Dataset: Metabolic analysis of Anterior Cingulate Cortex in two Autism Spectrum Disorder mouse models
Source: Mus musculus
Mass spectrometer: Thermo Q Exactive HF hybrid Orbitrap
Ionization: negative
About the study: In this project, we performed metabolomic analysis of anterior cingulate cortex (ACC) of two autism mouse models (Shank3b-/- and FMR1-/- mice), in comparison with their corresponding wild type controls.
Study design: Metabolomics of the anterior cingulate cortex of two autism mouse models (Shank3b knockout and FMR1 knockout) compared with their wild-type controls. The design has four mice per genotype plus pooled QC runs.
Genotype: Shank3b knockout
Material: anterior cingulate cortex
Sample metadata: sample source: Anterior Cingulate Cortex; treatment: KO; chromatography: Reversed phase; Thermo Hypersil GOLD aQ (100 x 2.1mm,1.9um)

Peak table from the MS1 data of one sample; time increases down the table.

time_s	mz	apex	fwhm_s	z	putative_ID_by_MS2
71	613.1419	1.4e6	4	-
72	128.0358	1.3e7	5	1
72	134.8952	1.0e7	4	-
72	243.9669	6.8e6	4	-
72	168.0437	4.4e6	5	-	C4H11NO4P-
72	147.0305	4.2e6	4	-
72	129.0198	4.1e6	6	1
72	259.9408	3.9e6	4	-
72	168.0284	3.3e6	5	-
72	136.8922	3.0e6	4	-
72	221.9851	2.7e6	8	-
72	154.9288	2.2e6	3	-
72	379.9005	2.0e6	3	-
72	204.0050	1.9e6	3	-
72	161.0461	1.8e6	5	-
72	303.9616	1.8e6	4	-
72	363.9264	1.7e6	4	-
72	317.0406	1.5e6	4	-
72	189.9895	1.3e6	3	-
72	175.0253	1.2e8	4	1	C6H7O6-
72	179.0567	2.4e7	6	1
72	215.0336	2.3e7	4	1
72	239.0780	1.4e7	6	1
72	271.0049	1.3e7	4	1
72	135.0305	6.4e6	4	-
72	181.9666	5.7e6	4	-
72	293.0435	4.0e6	4	-
72	279.0276	3.6e6	4	-
72	249.0227	2.8e6	4	-	C4H13N2O6S2-
72	309.0176	2.5e6	4	-
72	406.9385	2.1e6	3	-
72	165.0410	1.9e6	4	-
72	295.0017	1.9e6	4	-
72	307.0745	1.8e6	4	-
72	183.9636	1.8e6	4	-
72	330.9994	1.6e6	4	-
72	606.0765	1.4e6	4	-
72	390.9646	1.3e6	4	-
73	124.0078	1.6e8	5	1
73	286.9789	1.2e7	4	-
73	102.0565	1.0e7	5	1
73	156.9914	5.7e6	4	-
73	104.0358	3.4e6	6	-
73	197.9406	3.2e6	4	-
73	142.9991	2.7e6	4	-
73	203.0211	2.2e6	4	-
73	131.0467	2.1e6	5	-
73	208.9860	1.6e6	4	-
73	288.9755	1.4e6	4	-
73	433.9757	1.3e6	4	-
73	245.0439	1.3e6	4	-
74	145.0624	6.2e7	6	1
74	292.0595	5.6e6	4	1
74	308.0998	4.9e6	5	1
74	308.0335	4.7e6	4	1
74	127.0518	4.1e6	6	1	C5H7N2O2-
74	206.0111	2.4e6	7	-
74	313.1141	2.3e6	3	-
74	277.0744	1.5e6	2	-
75	257.0764	1.2e7	4	1
75	269.0887	8.3e6	4	1
75	236.0218	7.1e6	4	-
75	118.0515	4.8e6	6	-
75	216.0496	2.7e6	4	-
75	146.9836	2.1e6	4	-
75	271.1039	1.4e6	8	-
75	329.0881	1.3e6	4	-
75	201.0389	5.9e7	3	1
75	217.0127	2.4e7	4	1
75	251.9959	6.1e6	4	1
75	273.0504	5.0e6	4	1
75	230.0653	4.9e6	4	1
75	227.0658	3.8e6	7	1
75	243.0396	2.1e6	7	1
75	200.0547	2.0e6	6	-
75	246.0393	1.9e6	4	-
75	232.0236	1.4e6	3	-
76	156.9915	1.7e7	3	-
76	171.0282	1.7e7	5	1
76	187.0021	6.6e6	4	1
76	184.0597	2.0e6	7	-
76	214.0704	1.9e6	5	-
78	293.0338	3.5e6	4	-
78	314.0883	3.3e6	4	1
78	277.0596	2.8e6	4	-
79	283.1145	3.2e7	4	1
79	299.0884	3.2e7	4	1
79	130.0627	2.3e7	4	1
79	212.0660	2.1e7	5	1
79	242.0766	1.4e7	4	1
79	258.0505	8.0e6	4	1
79	452.1406	5.1e6	4	-
79	154.0628	3.8e6	6	1
79	298.1142	3.7e6	4	-
79	240.0498	3.4e6	4	-
79	112.0521	2.4e6	20	-
79	621.1663	2.4e6	3	-
79	381.0917	2.1e6	4	-
79	550.1177	1.9e6	3	-
79	436.1666	1.8e6	3	-
79	397.0657	1.8e6	4	-
79	310.1155	1.7e6	6	1
79	256.0239	1.5e6	4	-
79	241.0926	1.5e6	4	-
79	128.0358	5.0e7	3	1	C5H6NO3-
79	228.0400	1.5e7	5	1	C4H11N3O6P-
79	281.0876	1.2e7	3	1
79	297.0616	1.0e7	3	1
79	468.1145	4.9e6	3	-
79	210.0391	4.2e6	4	1
79	479.0694	2.7e6	4	1
79	239.1157	2.7e6	6	1	C10H15N4O3-
79	226.0131	2.7e6	4	1
79	408.0207	2.4e6	6	1
79	310.0434	2.0e6	6	-
79	466.0875	1.9e6	3	-
79	450.1136	1.8e6	3	-
79	463.0954	1.7e6	4	-
79	495.0434	1.7e6	5	1
79	173.0097	1.7e6	7	-
79	279.0608	1.5e6	3	-
79	189.0582	1.5e6	4	-
79	392.0466	1.5e6	6	1
79	577.0465	1.4e6	5	1
79	326.0173	1.3e6	6	-
80	156.9915	2.0e7	4	-
80	114.0565	1.2e7	4	1	C5H8NO2-
80	267.1083	2.4e6	4	-
80	423.9948	1.6e6	6	1
80	490.0241	1.4e6	7	1
81	196.0597	2.6e6	4	-
81	505.9980	1.7e6	7	1
82	167.0217	1.3e6	4	-	Uric acid, C5H4N4O3 [M-H]-
83	130.0515	2.1e6	4	-
83	129.0199	1.8e6	6	-
83	222.0991	1.5e6	5	-
84	116.0722	9.9e6	9	1
84	320.9980	4.0e6	9	1
84	238.9946	3.7e6	9	1
84	198.0753	3.4e6	8	1
84	214.0494	2.8e6	9	1	C5H13NO6P-
84	403.0012	1.5e6	8	1
84	305.0240	1.4e6	8	1
85	141.0174	4.6e7	16	1
85	336.9720	5.3e6	9	1
85	434.9493	4.3e6	8	1
85	418.9754	3.6e6	7	1
85	352.9458	3.2e6	8	1
85	223.0207	2.7e6	10	1
85	516.9524	2.3e6	7	1
85	450.9234	2.0e6	8	1
85	532.9265	1.9e6	7	1
85	254.9686	1.7e6	10	1
85	614.9302	1.3e6	7	1
86	156.9914	3.1e7	10	1
86	127.0018	1.9e6	11	-
86	513.9323	1.7e6	10	1
86	142.9758	1.4e6	11	-
87	415.9550	1.3e6	14	-
88	431.9289	1.6e6	13	1
89	317.9775	1.5e6	20	-
89	332.9538	1.4e6	18	-
90	145.0988	2.0e6	26	-
90	333.9515	1.6e6	18	-
99	111.0204	1.2e7	12	1
100	148.0443	4.5e6	2	-
100	173.1049	1.6e6	57	-	C6H14N4O2 [M-H]-
104	148.0443	5.3e6	8	-
107	160.9360	4.8e6	36	-
111	242.0789	1.5e6	12	1
115	180.0671	1.2e7	11	1	Tyrosine, C9H11NO3 [M-H]-
117	135.0316	6.8e7	12	-
117	252.9679	1.4e6	13	-
118	250.9727	3.8e6	13	-
118	136.0350	3.7e6	12	1
118	327.9871	2.0e6	11	-
118	151.0266	3.4e7	11	1
118	251.9705	5.5e6	13	1
118	234.9574	2.7e6	10	1
118	250.9521	2.3e6	10	1
118	108.0208	1.5e6	10	1
120	117.9291	1.9e6	56	-
126	130.0878	1.8e7	3	-
128	243.0628	1.6e7	13	1
128	306.0587	1.4e6	8	1
128	279.0396	1.3e6	8	1
128	130.9446	1.4e6	14	-
133	369.9258	1.8e6	304	-
135	130.0877	2.5e7	2	-
137	307.0478	5.4e6	8	1
138	130.0877	5.2e7	7	1
138	378.1214	1.7e6	5	1
138	306.0501	2.1e6	8	-
139	115.9211	5.0e6	76	-
142	160.9360	4.6e6	8	-
142	158.9396	3.2e6	50	-
146	236.9716	6.4e6	487	-
146	370.9234	1.7e6	302	-
149	160.9360	4.1e6	33	-
149	218.1040	2.1e6	9	1	pantothenic acid, C9H17NO5 [M-H]-
151	235.9742	2.9e7	488	-
151	158.9396	2.6e6	2	-
153	234.9763	1.8e7	486	-
158	117.9291	1.5e6	3	-
166	117.9291	1.6e6	8	-
176	117.9291	2.0e6	12	-
184	160.9360	3.5e6	5	-
187	116.9290	1.6e7	2	-
188	444.0345	1.5e6	21	-
188	267.0740	5.0e7	21	1
189	443.0367	1.6e6	21	-
189	158.9396	3.4e6	50	-
190	116.9289	1.8e7	34	-
190	194.9063	2.1e6	42	-
190	117.9291	2.1e6	23	1
197	160.9361	3.4e6	2	-
201	160.9361	3.3e6	34	-
202	282.0851	2.3e6	21	-
208	117.9291	1.6e6	8	-
219	117.9291	1.6e6	6	-
223	117.9291	1.5e6	4	-
231	158.9396	2.3e6	1	-
235	117.9291	1.6e6	22	-
238	160.9360	3.8e6	44	-
240	158.9396	3.0e6	36	-
251	117.9291	1.5e6	9	-
260	117.9291	1.4e6	1	-
261	117.9291	1.4e6	7	-
269	117.9291	1.4e6	5	-
276	158.9396	2.5e6	9	-
280	117.9291	1.9e6	17	-
281	160.9360	5.1e6	5	-
282	164.0721	1.6e7	13	1	C9H11NO2 [M-H]-
282	341.0322	1.5e6	14	-
283	238.9133	1.4e6	23	-
289	160.9360	4.8e6	14	-
311	117.9291	1.6e6	15	-
328	117.9291	1.6e6	13	-
369	116.0510	1.5e6	3	1
369	203.0833	1.4e7	6	1
427	116.9290	1.2e7	2	-
439	130.9447	1.4e6	28	-
455	115.9211	1.2e7	104	1
484	116.9219	1.3e6	1	-
486	115.9211	1.3e7	27	-
489	116.9219	1.4e6	1	-
491	116.9219	1.4e6	1	-
497	116.9290	1.3e7	2	-
534	117.9291	1.8e6	531	-
536	1239.6192	7.8e6	5	1
536	1239.3686	6.0e6	5	2
536	1240.1205	5.6e6	5	1
536	1239.1184	2.2e6	5	-
536	149.0612	1.1e7	4	1
566	200.8596	4.6e6	255	-
577	130.9447	2.5e6	171	-
645	143.1083	1.4e6	7	1
648	242.1769	5.6e6	3	1	C13H24NO3-
657	369.2292	1.6e6	4	1	C20H33O6-
678	143.1082	3.4e6	4	1
678	351.2186	1.6e6	4	1
687	351.2187	2.8e6	4	1
687	315.1974	2.0e6	3	1
687	333.2081	1.6e6	4	1
690	353.2343	9.0e6	4	1
696	239.0680	3.2e6	4	1	C10H11N2O5-
703	405.2294	1.5e6	5	1
711	293.1768	5.3e6	4	1
711	236.1060	2.0e6	4	1
719	374.2458	2.4e7	4	1
719	100.9340	2.3e6	126	-
719	434.2673	4.0e6	4	1
721	118.9247	1.7e6	203	-
724	116.9290	1.6e7	163	-
724	134.8952	2.8e6	178	-
725	445.1875	7.1e7	5	1
725	157.1239	3.1e7	4	1
726	160.9361	1.1e7	412	-
726	204.9429	2.0e6	309	-
727	216.8544	5.4e6	105	-
727	142.9254	4.0e6	261	-
727	159.9397	2.9e6	395	-
731	174.9517	1.6e6	117	-
733	223.0291	4.8e6	5	-
733	239.0604	2.3e6	4	-
734	218.0318	7.8e6	21	-
734	219.0281	6.2e6	15	-
734	158.9396	4.7e6	27	-
734	217.0354	3.7e6	16	-
735	115.9211	4.0e7	133	1
735	130.9447	4.7e6	117	-
735	132.9240	3.4e6	7	-
735	113.9267	1.6e6	105	-
737	232.0474	1.7e6	15	-
738	233.0437	1.4e6	15	-
740	200.8595	2.6e6	120	-
756	417.2296	6.4e6	4	1
761	204.9429	1.8e6	128	-
761	473.2189	3.8e7	5	1
763	171.1396	9.6e6	4	1
765	179.1084	2.8e6	7	1
767	279.1974	1.5e7	4	1
768	257.1766	2.5e6	4	1
769	235.1710	4.9e6	4	1
772	313.2395	6.3e6	4	1	C18H33O4-
773	335.2238	1.6e6	5	1
773	417.2297	1.8e6	5	1
774	261.0424	2.2e6	200	-
778	282.2083	2.4e6	15	-
779	216.8544	5.4e6	126	-
779	269.2131	4.5e6	4	1	C16H29O3-
781	315.2550	2.4e6	3	1
781	263.0352	2.4e6	191	-
783	262.0388	3.5e6	192	-
791	271.2287	2.1e6	4	1
791	269.2130	1.6e6	4	1
792	315.2550	3.5e6	3	1
792	115.9211	2.0e7	7	-
793	185.1553	4.3e6	4	1
794	293.2132	1.3e6	4	1
795	115.9211	2.0e7	6	-
796	233.1554	3.6e6	4	1
798	269.2130	2.3e6	4	1	C16H29O3-
799	317.2131	3.1e6	4	1
800	341.2132	1.4e6	4	1	C22H29O3-
801	295.2287	7.8e6	4	1
803	243.1972	1.4e6	3	1
805	220.0274	1.6e6	131	-
805	221.0237	1.3e6	130	-
805	306.0461	1.7e6	116	-
806	269.2130	2.6e6	4	1	C16H29O3-
811	343.2288	4.2e6	6	1
814	319.2285	7.8e7	4	1	FA 20:4;O, C20H32O3 [M-H]-
814	301.2182	2.1e6	4	1
814	363.2356	1.4e6	4	1
814	271.2286	1.9e6	4	1
815	250.1456	1.2e7	4	1
816	269.2129	3.8e6	4	1	C16H29O3-
816	295.2287	7.5e6	5	1
816	356.2816	5.0e6	7	-
817	265.1486	6.7e7	4	1
817	365.0740	6.7e6	4	1
818	199.1710	9.5e7	4	1
818	297.1538	1.5e7	5	1
818	243.1972	2.5e6	3	1
818	249.1866	2.5e6	6	1	C16H25O2-
818	397.0793	1.7e6	5	1
820	237.1867	1.3e6	4	1
821	297.2443	1.3e7	6	1
822	271.2286	2.3e6	4	1	C16H31O3-
822	354.2659	1.8e6	6	1
822	294.2447	1.7e6	6	1
826	115.9211	2.3e7	28	-
826	269.2130	7.8e6	4	1	C16H29O3-
827	715.3059	1.3e6	4	1
829	317.2131	2.9e6	4	1
830	319.2287	3.7e6	4	1
832	309.1749	3.9e7	4	1
832	409.1006	2.8e6	4	1
833	271.2285	4.7e6	4	1	C16H31O3-
833	249.1866	3.8e6	4	1
834	205.1604	9.0e6	4	1
834	299.2600	5.3e6	4	1
835	311.1694	7.5e7	5	1
835	411.0951	8.4e6	5	1
835	225.1867	6.9e6	8	1
839	297.2443	1.3e7	5	1
839	500.2352	1.0e7	5	1
839	353.2013	3.1e7	4	1
839	213.1867	9.4e6	4	1
839	453.1270	1.9e6	4	1
840	269.2130	1.4e7	4	1	C16H29O3-
842	295.2287	5.1e6	6	1
843	397.2275	1.9e7	5	1
843	666.0620	6.2e6	7	1
843	275.2023	2.0e6	6	1
843	497.1544	1.6e6	5	-
844	271.2286	7.2e6	4	1	C16H31O3-
845	441.2541	1.0e7	4	1
847	485.2805	5.7e6	4	1
847	251.2023	4.2e6	5	1	C16H27O2-
848	529.3066	3.3e6	4	1	C24H49O10S-
849	573.3330	2.2e6	5	1
850	160.9360	6.7e6	27	-
852	325.1849	1.1e8	6	1
852	293.1800	3.6e7	5	1	C14H29O4S-
852	425.1108	1.3e7	6	1
852	385.3080	5.1e6	6	1
852	299.2024	4.1e6	4	1
853	295.2286	1.1e7	5	1
853	239.2023	6.6e6	5	1	C15H27O2-
853	393.1054	3.7e6	5	1
853	223.0290	1.7e6	6	-
854	434.2382	3.0e6	4	1
855	619.2903	3.4e7	5	1
855	297.2442	7.1e6	6	1
855	343.1411	1.8e6	35	-
855	341.1799	1.5e6	5	1
856	568.2690	1.1e8	6	1
856	410.2380	2.9e7	4	1
